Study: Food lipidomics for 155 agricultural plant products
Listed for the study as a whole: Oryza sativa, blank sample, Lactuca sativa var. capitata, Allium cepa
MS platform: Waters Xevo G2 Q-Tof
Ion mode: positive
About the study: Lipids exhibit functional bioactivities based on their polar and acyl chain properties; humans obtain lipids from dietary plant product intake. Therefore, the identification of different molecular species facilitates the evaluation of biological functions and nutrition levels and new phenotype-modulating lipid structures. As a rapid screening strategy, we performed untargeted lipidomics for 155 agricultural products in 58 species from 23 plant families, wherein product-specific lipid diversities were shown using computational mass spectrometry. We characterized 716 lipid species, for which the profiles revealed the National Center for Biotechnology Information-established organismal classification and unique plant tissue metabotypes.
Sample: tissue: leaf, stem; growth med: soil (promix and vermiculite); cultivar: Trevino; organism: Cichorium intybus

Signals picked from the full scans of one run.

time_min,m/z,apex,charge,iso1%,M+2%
2.08,313.2664,7.3e2,-,-,-
2.08,493.3317,5.4e2,-,-,-
2.09,285.2218,1.1e3,-,-,-
2.09,313.2763,8.8e2,1,20,-
2.09,510.3676,6.4e2,-,-,-
2.09,175.1490,4.6e2,-,-,-
2.09,529.3837,3.4e2,-,-,-
2.10,1321.7530,7.2e2,-,-,-
2.10,992.3136,3.8e2,-,-,-
2.11,515.3178,1.1e3,-,-,-
2.11,585.4271,6.0e2,-,-,-
2.11,1317.7513,4.4e2,-,-,-
2.11,771.4456,4.4e2,-,-,-
2.11,690.5021,3.3e2,-,-,-
2.12,1317.4233,1.5e3,-,-,-
2.12,701.4543,8.7e2,-,-,-
2.12,1321.1078,8.1e2,3,141,-
2.12,1126.9582,7.4e2,-,-,-
2.12,541.3389,5.1e2,-,-,-
2.13,1320.7577,1.5e3,-,-,-
2.13,770.4603,1.2e3,-,-,-
2.13,604.3698,5.7e2,-,-,-
2.13,718.4582,4.5e2,-,-,-
2.13,841.5270,4.3e2,-,-,-
2.14,583.4098,1.0e3,1,51,-
2.14,536.3820,5.2e2,-,-,-
2.14,823.5383,4.8e2,-,-,-
2.14,771.5336,4.2e2,-,-,-
2.14,827.4943,3.9e2,-,-,-
2.15,788.5104,9.6e2,-,-,-
2.15,829.4986,7.7e2,-,-,-
2.15,311.1637,5.8e2,-,-,-
2.15,625.4371,5.6e2,-,-,-
2.15,144.9839,3.9e2,-,-,-
2.15,604.3426,3.7e2,-,-,-
2.15,495.3135,3.2e2,-,-,-
2.16,840.5383,9.2e2,-,-,-
2.16,787.5060,7.5e2,-,-,-
2.16,856.5402,4.9e2,-,-,-
2.16,621.4397,4.6e2,-,-,-
